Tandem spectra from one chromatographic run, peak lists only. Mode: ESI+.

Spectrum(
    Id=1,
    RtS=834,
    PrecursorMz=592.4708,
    mz=[592.4715, 576.4414, 590.4744, 577.4427, 202.1208, 548.4108, 188.1064, 217.1467, 549.4180, 532.4192, 174.0945, 589.4050, 550.4241, 564.4269, 578.4497, 590.2611, 589.4930, 589.5492],
    intensity=[100, 42, 26, 13, 8, 4, 3, 3, 2, 2, 2, 2, 2, 1, 1, 1, 1, 1]
)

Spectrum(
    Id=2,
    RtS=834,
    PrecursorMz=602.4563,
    mz=[602.4531, 599.5415, 600.5250, 600.5479, 599.4948, 322.1440, 323.1554, 321.9997, 474.3136, 544.3867, 599.4570, 516.3539, 321.1393, 292.1294, 475.3041, 476.3140, 600.4622, 504.8561],
    intensity=[100, 37, 16, 15, 13, 12, 8, 8, 8, 8, 8, 7, 6, 6, 6, 6, 6, 5]
)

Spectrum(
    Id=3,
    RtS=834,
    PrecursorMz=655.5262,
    mz=[655.5258, 653.5128, 653.4239, 652.5084, 121.1035, 167.1138, 652.5801, 275.2128, 349.2669, 543.7005, 346.2524, 247.1778, 409.7807, 383.2609, 137.0585, 542.8153, 260.9475, 89.0619],
    intensity=[100, 84, 16, 10, 9, 9, 8, 8, 7, 7, 7, 7, 7, 7, 6, 6, 6, 6]
)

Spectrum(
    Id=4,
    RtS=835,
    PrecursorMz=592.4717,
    mz=[592.4714, 576.4427, 590.4758, 577.4415, 202.1238, 188.1074, 217.1466, 578.4413, 549.4011, 164.9216, 548.4304, 283.1219, 589.3910, 216.1409, 589.5038, 589.5474, 328.2845, 142.9390],
    intensity=[100, 39, 17, 9, 7, 4, 3, 3, 3, 2, 2, 1, 1, 1, 1, 1, 1, 1]
)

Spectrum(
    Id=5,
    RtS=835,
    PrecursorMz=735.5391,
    mz=[735.5399, 115.0785, 415.2618, 306.2834, 733.5959, 331.2084, 732.5897, 585.4240, 391.9312, 665.5215, 117.0880, 438.2881, 731.5302, 152.8879, 267.1771, 302.2139, 525.8478, 418.9303],
    intensity=[100, 10, 10, 9, 9, 7, 7, 6, 6, 6, 6, 5, 5, 5, 5, 5, 5, 4]
)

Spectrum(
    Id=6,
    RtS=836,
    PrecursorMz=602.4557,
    mz=[602.4523, 599.5334, 164.9241, 321.1359, 600.5426, 600.4725, 505.3480, 293.1446, 401.3050, 584.5151, 322.1430, 587.3798, 516.3364, 432.2479, 582.4916, 173.1310, 235.0641, 588.4343],
    intensity=[100, 28, 14, 13, 13, 7, 7, 6, 5, 5, 5, 5, 5, 5, 5, 4, 4, 4]
)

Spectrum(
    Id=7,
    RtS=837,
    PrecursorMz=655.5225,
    mz=[655.5260, 653.5115, 652.5703, 653.6169, 346.2507, 652.5266, 653.4412, 305.8824, 614.9871, 586.5098, 201.0048, 652.0665, 108.0873, 127.0901, 587.5538, 652.4122, 239.1000, 622.4582],
    intensity=[100, 61, 7, 7, 6, 6, 6, 5, 5, 4, 4, 4, 4, 4, 4, 3, 3, 3]
)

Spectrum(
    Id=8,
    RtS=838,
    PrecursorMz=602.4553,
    mz=[602.4547, 599.5461, 600.5392, 600.5044, 308.1292, 572.4075, 446.2492, 322.1429, 347.2610, 357.1849, 142.9381, 582.4893, 474.3120, 532.2412, 321.1293, 436.8470, 585.3853, 289.2348],
    intensity=[100, 22, 21, 21, 9, 9, 9, 8, 8, 8, 7, 7, 7, 7, 6, 6, 6, 6]
)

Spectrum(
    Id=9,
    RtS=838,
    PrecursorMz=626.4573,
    mz=[626.4553, 338.1719, 202.1219, 366.1976, 611.4240, 349.1920, 560.5115, 582.3885, 365.2054, 474.2931, 624.4993, 349.1628, 203.1218, 583.4070, 364.2051, 310.1401, 339.1794, 254.2794],
    intensity=[100, 12, 9, 7, 7, 6, 6, 5, 5, 5, 5, 5, 5, 5, 4, 4, 4, 4]
)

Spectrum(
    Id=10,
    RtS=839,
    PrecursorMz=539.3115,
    mz=[142.9376, 264.2756, 520.5199, 539.3044, 142.9143, 495.3667, 325.9989, 293.2272, 203.0615, 520.4835, 282.2745, 537.2709, 102.1261, 306.8952, 324.8930, 469.0025, 160.9482, 252.2681],
    intensity=[100, 22, 21, 20, 12, 12, 9, 8, 8, 8, 7, 7, 7, 7, 7, 7, 6, 6]
)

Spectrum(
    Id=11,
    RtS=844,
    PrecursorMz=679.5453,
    mz=[679.5481, 676.5599, 164.9232, 677.4558, 677.5758, 677.8076, 555.2651, 676.4960, 676.4254, 537.4817, 608.3899, 362.3111, 339.2458, 475.1268, 229.1400, 264.8331, 474.2847, 255.8767],
    intensity=[100, 9, 8, 8, 6, 6, 5, 5, 5, 4, 4, 4, 4, 4, 4, 3, 3, 3]
)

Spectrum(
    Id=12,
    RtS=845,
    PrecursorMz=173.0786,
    mz=[173.0780, 151.9413],
    intensity=[100, 13]
)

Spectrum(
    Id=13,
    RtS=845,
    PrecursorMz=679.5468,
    mz=[679.5529, 677.5151, 348.2653, 677.5798, 538.4964, 677.4294, 677.3969, 354.2702, 417.2787, 676.4827, 561.3807, 677.8929, 124.0921, 519.8237, 253.0860, 123.0720, 282.8594, 608.5309],
    intensity=[100, 6, 5, 5, 4, 4, 3, 3, 3, 3, 3, 3, 3, 3, 3, 3, 3, 3]
)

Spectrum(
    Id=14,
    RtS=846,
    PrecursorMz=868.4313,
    mz=[868.4313, 622.4093, 850.4288, 624.3856, 669.3773, 385.2776, 501.3781, 561.3948, 562.3926, 563.3726, 806.4045, 865.6128, 806.4517, 684.3973, 502.3733, 668.3751, 623.4117, 101.0709],
    intensity=[100, 12, 10, 10, 8, 8, 8, 8, 7, 7, 6, 6, 6, 6, 6, 6, 5, 4]
)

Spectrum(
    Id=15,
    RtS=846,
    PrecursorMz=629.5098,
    mz=[629.5087, 627.4937, 626.4609, 217.1438, 216.1372, 562.5258, 627.5690, 202.1227, 366.2082, 583.6201, 223.0671, 370.2454, 521.0773, 347.2641, 245.2222, 203.1426, 572.4064, 576.8898],
    intensity=[100, 41, 13, 11, 10, 9, 9, 9, 8, 7, 7, 6, 6, 5, 5, 4, 4, 4]
)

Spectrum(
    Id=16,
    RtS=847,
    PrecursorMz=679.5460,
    mz=[679.5467, 164.9190, 537.4783, 676.5649, 677.4573, 663.0636, 279.0994, 676.4732, 142.9402, 677.5068, 502.7263, 677.7943, 389.2756, 206.1392, 250.1713, 427.3229, 556.4726, 152.1455],
    intensity=[100, 5, 4, 4, 4, 4, 3, 3, 3, 3, 3, 3, 3, 2, 2, 2, 2, 2]
)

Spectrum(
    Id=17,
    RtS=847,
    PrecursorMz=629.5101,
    mz=[629.5148, 627.4839, 626.4678, 216.1355, 201.1161, 626.5527, 350.2797, 562.5153, 415.3718, 238.0451, 309.2679, 202.1242, 374.2921, 616.4676, 384.2464, 230.1527, 615.4826, 229.1326],
    intensity=[100, 27, 26, 20, 11, 11, 9, 8, 7, 6, 6, 6, 6, 6, 6, 5, 5, 5]
)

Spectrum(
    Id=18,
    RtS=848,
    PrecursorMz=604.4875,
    mz=[604.4913, 164.9210, 602.4604, 142.9367, 601.5391, 602.1047, 311.2958, 602.4179, 302.1729, 473.7701, 504.4029, 601.4937, 230.1598, 601.4130, 397.1322, 226.9400, 282.3089, 154.0934],
    intensity=[100, 41, 24, 14, 9, 6, 6, 6, 5, 5, 5, 5, 5, 4, 4, 4, 4, 4]
)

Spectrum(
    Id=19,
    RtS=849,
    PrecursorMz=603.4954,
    mz=[603.4960, 347.2550, 164.9193, 601.4667, 600.5355, 210.9278, 132.0995, 174.0959, 601.5433, 321.1338, 346.1994, 162.0224, 135.1161, 274.1987, 443.2190, 425.3622, 142.9420, 339.1478],
    intensity=[100, 26, 23, 19, 16, 11, 10, 9, 9, 9, 8, 8, 7, 7, 7, 7, 6, 6]
)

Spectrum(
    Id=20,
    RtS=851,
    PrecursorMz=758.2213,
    mz=[758.2189, 299.0623, 239.0950, 149.0441, 355.0710, 359.0297, 429.0869, 503.1036, 167.0568, 415.0350, 225.0456, 285.0091, 505.1018, 184.0715, 755.5861, 741.2046, 504.1032, 281.0510],
    intensity=[100, 47, 19, 16, 15, 15, 13, 12, 10, 10, 9, 9, 7, 7, 6, 6, 5, 5]
)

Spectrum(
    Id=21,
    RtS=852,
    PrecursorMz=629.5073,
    mz=[629.5107, 627.4893, 626.4797, 216.1423, 225.0465, 226.9513, 626.5204, 371.1052, 347.2572, 615.5131, 626.9191, 353.1778, 393.2471, 283.2623, 247.9713, 123.0787, 212.1090, 412.3314],
    intensity=[100, 16, 8, 8, 7, 6, 6, 5, 5, 5, 5, 4, 4, 4, 4, 4, 4, 4]
)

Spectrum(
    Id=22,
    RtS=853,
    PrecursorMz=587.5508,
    mz=[587.5441, 585.4832, 300.2962, 576.4456, 488.3144, 522.4930, 572.4980, 585.5256, 319.2278, 571.5114, 211.2420, 214.8933, 285.2979, 570.2025, 584.4351, 263.1501, 543.4567, 574.5320],
    intensity=[100, 16, 7, 6, 6, 5, 5, 4, 4, 4, 4, 4, 4, 4, 4, 4, 4, 4]
)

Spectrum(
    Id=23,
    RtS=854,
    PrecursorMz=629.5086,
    mz=[629.5098, 216.1334, 627.5070, 626.4650, 627.4495, 415.3545, 626.3987, 347.2559, 285.0135, 299.0621, 613.0760, 402.6558, 495.3806, 496.2188, 232.1302, 577.3420, 255.2239, 564.5254],
    intensity=[100, 13, 10, 9, 9, 9, 7, 6, 6, 6, 5, 5, 5, 5, 5, 5, 4, 4]
)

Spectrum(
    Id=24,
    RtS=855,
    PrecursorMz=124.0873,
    mz=[124.0882, 105.0681],
    intensity=[100, 2]
)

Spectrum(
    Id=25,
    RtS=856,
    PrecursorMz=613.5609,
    mz=[613.5632, 611.5019, 310.3108, 483.7997, 241.1138, 541.5461, 379.2088, 180.8922, 610.0378, 551.8033, 212.9208, 604.8747, 263.1521, 273.2211, 299.0532, 575.4258, 610.5341, 231.1753],
    intensity=[100, 30, 5, 3, 3, 3, 3, 3, 3, 3, 2, 2, 2, 2, 2, 2, 2, 2]
)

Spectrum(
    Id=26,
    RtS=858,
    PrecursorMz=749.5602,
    mz=[749.5522, 746.1730, 746.6179, 745.5303, 641.9673, 745.8847, 746.8524, 725.8296, 747.9085, 85.1036, 609.5139, 632.8263, 709.3858, 389.0837, 505.4302, 746.5047, 537.9640, 747.8649],
    intensity=[100, 9, 7, 6, 5, 5, 4, 4, 4, 4, 4, 4, 4, 4, 4, 4, 3, 3]
)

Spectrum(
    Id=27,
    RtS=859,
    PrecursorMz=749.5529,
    mz=[749.5552, 745.8561, 747.3854, 745.5301, 746.5805, 745.6605, 166.1265, 746.1782, 746.8268, 164.9261, 746.0930, 453.3789, 746.4582, 90.9775, 517.8323, 692.1263, 705.5014, 87.0558],
    intensity=[100, 26, 12, 11, 10, 10, 10, 8, 8, 8, 7, 7, 7, 7, 6, 6, 6, 6]
)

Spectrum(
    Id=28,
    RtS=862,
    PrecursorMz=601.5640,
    mz=[601.5638, 598.5191, 599.5374, 164.9161, 580.2385, 467.2580, 197.2123, 348.1641, 362.9186, 231.2077, 430.9700, 546.0868, 158.9668, 516.4359, 598.4436, 395.3167, 212.1424, 474.3121],
    intensity=[100, 6, 5, 4, 4, 3, 3, 3, 2, 2, 2, 2, 2, 2, 2, 2, 2, 2]
)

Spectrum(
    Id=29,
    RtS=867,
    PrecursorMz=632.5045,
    mz=[632.5034, 616.4727, 202.1219, 629.5922, 617.4756, 350.1808, 151.0730, 339.1760, 629.4939, 114.1306, 630.5822, 163.1666, 338.1712, 628.5864, 307.1136, 532.2732, 588.4265, 324.1656],
    intensity=[100, 29, 17, 14, 10, 9, 8, 7, 6, 5, 4, 4, 4, 4, 4, 4, 4, 4]
)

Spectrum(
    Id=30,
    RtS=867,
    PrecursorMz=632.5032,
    mz=[632.5023, 616.4745, 629.5056, 629.5817, 617.4799, 202.1231, 322.1443, 630.4678, 630.5018, 338.1818, 350.1780, 310.1510, 366.2005, 191.1070, 158.9634, 613.4081, 349.1823, 355.2027],
    intensity=[100, 18, 8, 8, 8, 7, 5, 5, 5, 4, 4, 4, 4, 4, 3, 3, 3, 3]
)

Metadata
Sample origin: Mus musculus
Instrument: maXis
Preparation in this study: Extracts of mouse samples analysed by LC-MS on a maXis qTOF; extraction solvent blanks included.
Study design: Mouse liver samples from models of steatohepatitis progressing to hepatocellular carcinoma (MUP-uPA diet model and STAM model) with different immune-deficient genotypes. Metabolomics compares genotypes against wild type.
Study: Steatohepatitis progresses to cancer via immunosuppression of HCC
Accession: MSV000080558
